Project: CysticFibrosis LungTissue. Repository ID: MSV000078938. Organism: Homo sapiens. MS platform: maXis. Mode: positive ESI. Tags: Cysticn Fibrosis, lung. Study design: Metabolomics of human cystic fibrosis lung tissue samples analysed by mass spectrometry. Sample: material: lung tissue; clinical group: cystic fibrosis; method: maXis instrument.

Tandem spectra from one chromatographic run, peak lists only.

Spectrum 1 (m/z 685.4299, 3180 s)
685.437 999
683.442 11
655.725 12
653.197 16
617.554 21
616.496 9
436.767 13
416.969 13
317.210 23
135.004 12

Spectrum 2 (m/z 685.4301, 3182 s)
685.434 999
683.220 8
660.107 12
639.435 11
637.192 13
617.500 12
616.545 7
502.863 18
150.128 14
135.118 11
135.101 11

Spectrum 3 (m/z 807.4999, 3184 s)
807.505 191
805.647 53
805.534 59
751.478 43
750.526 41
749.508 70
748.512 41
743.590 43
668.580 43
625.501 80
528.249 79
341.304 64
184.077 100
150.128 999
146.983 131
135.104 89
121.918 62

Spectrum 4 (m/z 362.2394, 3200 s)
362.241 999
231.069 51
226.954 96
158.964 145

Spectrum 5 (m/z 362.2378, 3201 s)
362.243 999
300.880 56
226.949 140
158.964 63

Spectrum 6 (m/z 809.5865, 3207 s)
808.015 80
807.508 127
806.673 51
806.582 40
806.536 35
749.533 32
744.655 34
735.594 47
627.523 45
625.534 53
625.495 54
603.548 79
557.490 31
528.256 47
345.246 47
207.996 33
184.077 156
151.131 177
150.129 999
146.983 58
135.104 102
121.088 49

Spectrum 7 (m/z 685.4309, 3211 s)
685.437 999
683.490 18
683.295 21
683.250 28
655.226 20
617.511 27
615.492 29
390.867 21
322.875 27
318.212 33
150.127 28

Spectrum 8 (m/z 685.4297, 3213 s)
685.437 999
683.536 22
683.433 21
683.253 29
681.529 18
655.230 17
627.415 22
617.535 48
615.488 23
413.270 16
317.224 22
150.126 34
137.107 25

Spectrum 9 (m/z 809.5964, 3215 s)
808.014 73
807.647 59
807.556 86
807.493 103
806.677 90
806.555 61
773.495 49
749.517 59
741.504 41
625.498 110
527.427 62
341.241 51
265.257 42
207.999 144
184.073 44
151.131 68
150.128 999
147.096 56
146.980 41
135.101 115

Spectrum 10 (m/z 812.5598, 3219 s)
810.623 90
810.493 48
809.599 87
809.024 42
808.579 41
808.500 77
743.608 40
626.530 43
625.500 31
603.525 33
528.254 32
463.203 35
208.004 44
185.066 38
184.074 57
167.979 49
151.130 183
150.127 999
146.983 74
136.099 33
135.124 49
135.103 41

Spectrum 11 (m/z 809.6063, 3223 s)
809.611 200
807.997 67
807.513 95
806.544 74
773.553 70
749.505 65
744.612 64
743.606 67
741.565 40
626.519 95
625.491 55
528.250 44
184.077 169
151.132 92
150.128 999
146.983 55
136.112 44
135.108 89
134.098 76

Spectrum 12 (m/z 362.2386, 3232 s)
362.240 999
360.329 90
300.884 64
226.950 124
158.963 212

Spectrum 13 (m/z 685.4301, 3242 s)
685.438 999
683.257 25
683.233 24
682.473 19
637.193 16
621.382 22
618.541 17
617.499 20
616.595 27
565.334 27
525.356 30
273.701 25

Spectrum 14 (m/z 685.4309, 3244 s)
685.439 999
683.660 28
683.259 31
683.109 19
639.426 27
617.499 17
615.498 43
413.270 36
364.157 29
317.211 17

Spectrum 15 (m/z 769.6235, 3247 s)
769.629 999
767.568 145
766.543 175
747.177 81
731.513 97
708.489 48
633.524 86
628.516 63
627.527 198
625.494 80
569.453 55
566.886 54
563.504 51
541.425 55
498.902 62
493.424 78
489.387 67
467.412 154
430.910 59
409.500 74
362.943 73
341.299 97
226.953 112
185.137 53
184.073 145
164.009 63
163.149 67
146.983 79

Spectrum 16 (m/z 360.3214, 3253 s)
360.323 999
301.227 119
226.952 351
158.964 552

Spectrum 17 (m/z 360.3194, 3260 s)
360.324 999
226.954 720
205.012 162
158.966 937

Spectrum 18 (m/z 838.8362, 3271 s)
836.707 52
776.590 50
772.517 41
771.644 53
770.638 70
769.640 114
769.504 41
768.516 39
655.607 45
653.590 79
652.613 85
585.435 43
566.893 46
465.213 35
463.209 106
457.236 40
430.913 50
395.217 72
363.941 38
362.928 287
328.234 111
327.229 372
294.940 110
265.171 35
227.954 48
226.953 999
158.965 114
146.982 50

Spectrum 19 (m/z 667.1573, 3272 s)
665.573 403
665.493 85
665.435 97
664.947 113
664.580 53
664.454 45
664.416 51
663.983 67
663.443 49
624.171 46
599.151 128
532.184 49
531.204 77
464.216 110
463.197 251
430.913 131
395.219 45
384.394 46
362.926 68
328.229 115
327.226 999
312.296 53
311.293 136
294.941 80
238.946 66
227.958 48
226.950 188
158.965 157

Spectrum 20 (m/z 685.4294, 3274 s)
685.437 999
683.567 63
683.480 45
683.418 47
617.510 57
615.504 58
615.171 39
551.856 56
480.847 56
463.200 72
395.206 40
366.906 64
362.911 41
327.224 152
317.202 53
226.952 104
176.943 75

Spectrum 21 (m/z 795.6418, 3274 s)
795.647 999
793.562 65
793.492 100
753.472 74
668.534 82
665.659 77
652.531 88
611.540 80
597.481 70
567.444 74
539.387 77
535.207 75
517.413 80
515.403 120
494.431 120
489.236 85
459.242 102
327.227 146
227.144 69
226.954 119
209.191 63
195.002 115
183.178 61
164.009 93
158.964 74
147.126 67
136.112 73
109.104 63

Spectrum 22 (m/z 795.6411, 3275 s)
795.646 999
793.546 86
792.530 102
642.942 86
629.550 96
595.468 90
575.513 90
569.440 87
544.489 98
541.423 97
515.402 101
493.426 187
491.384 95
467.213 87
463.203 86
457.251 104
395.225 84
327.227 231
226.957 277
211.207 109
198.974 114
158.965 114
146.982 121
135.119 87
123.113 84
120.962 97
107.091 114
95.086 93

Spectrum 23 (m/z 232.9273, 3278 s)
232.929 805
230.929 142
220.956 54
216.917 79
215.917 145
214.919 747
210.073 51
204.932 59
194.976 51
194.954 93
194.909 73
192.905 72
190.946 66
186.922 354
184.963 69
176.970 69
176.939 283
176.901 51
172.928 73
170.930 68
169.924 53
167.906 54
160.931 108
158.927 999
140.917 346
133.895 54
125.988 108
112.920 107

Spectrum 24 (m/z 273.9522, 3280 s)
269.924 137
260.921 143
252.967 132
252.939 137
250.939 482
248.942 108
235.929 136
234.953 326
232.929 875
226.954 175
217.934 172
216.942 170
214.919 999
212.968 106
212.918 176
208.952 155
208.922 131
208.899 154
204.933 187
198.934 194
194.917 118
190.944 92
186.922 369
182.942 140
176.939 110
170.925 141
158.928 539
140.918 205

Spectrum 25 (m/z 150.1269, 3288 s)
150.127 752
136.998 57
136.108 92
135.104 999
134.969 45
134.942 56
134.097 157
133.979 99
130.007 97
127.960 48
124.972 108
121.085 38
121.001 55
120.079 230
116.931 137
115.968 68
110.007 48
107.066 44
106.966 51
106.067 60
102.011 41
99.005 60
88.983 96
88.952 56

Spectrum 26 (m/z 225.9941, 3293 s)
218.049 101
214.951 118
208.984 102
207.983 290
203.946 84
202.954 139
194.949 176
193.944 113
192.985 86
192.947 82
191.944 86
186.971 166
185.968 108
184.970 999
184.944 84
175.935 81
174.983 296
173.926 146
166.959 501
162.946 86
156.974 451
156.944 81
155.924 95
147.117 81
138.965 432
137.975 85
136.945 82
120.952 123

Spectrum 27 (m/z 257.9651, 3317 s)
257.964 251
255.956 72
253.964 77
252.952 272
252.925 68
250.938 108
239.951 66
239.930 77
236.953 141
235.946 140
234.950 999
232.931 128
231.943 122
230.929 67
218.942 63
216.938 456
214.915 115
210.936 75
206.901 72
205.950 85
200.926 73
198.929 327
196.913 62
176.941 81
174.900 68
164.941 68
158.931 71
152.952 69

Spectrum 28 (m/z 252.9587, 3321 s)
248.939 99
239.932 108
235.950 88
234.950 999
232.932 153
231.928 97
230.928 102
219.923 94
218.948 100
217.937 103
216.943 256
214.923 100
212.917 163
203.911 94
202.952 85
200.930 100
199.926 143
198.930 343
195.910 160
194.909 160
186.921 100
185.928 99
176.899 124
169.930 123
168.918 95
167.918 157
158.929 220
154.951 121

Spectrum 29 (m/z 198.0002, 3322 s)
198.002 231
195.905 90
194.910 176
192.987 160
184.959 76
180.946 77
179.988 148
176.977 80
175.960 116
174.982 829
166.949 92
163.961 117
161.963 143
158.967 104
158.001 125
157.976 197
156.973 829
145.957 124
140.962 97
139.963 88
138.964 999
134.944 128
128.953 89
125.935 119
120.955 675
117.932 124
116.978 91
106.991 254

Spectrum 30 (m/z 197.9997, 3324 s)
194.906 162
191.941 119
182.944 98
179.988 274
175.958 144
174.979 979
171.983 95
170.968 108
163.977 225
161.961 126
158.966 228
158.001 185
157.970 185
157.066 80
156.973 750
154.956 123
148.953 140
145.952 81
140.957 165
138.963 999
134.945 145
128.948 78
122.957 139
121.942 168
120.953 800
116.977 332
106.992 150
96.943 141

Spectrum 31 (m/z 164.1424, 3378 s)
164.144 999
162.121 56
152.994 55
150.127 63
149.121 670
148.109 96
148.011 54
136.115 80
135.105 512
134.097 577
133.978 74
124.976 63
121.089 73
120.079 225
118.068 57
115.968 55
106.965 37
103.050 60
97.959 111
91.058 45
87.079 60

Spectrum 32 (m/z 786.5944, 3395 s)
784.575 190
783.591 72
605.554 175
603.519 72
601.528 88
599.493 54
352.282 100
185.074 150
184.074 999
180.185 83
164.006 69
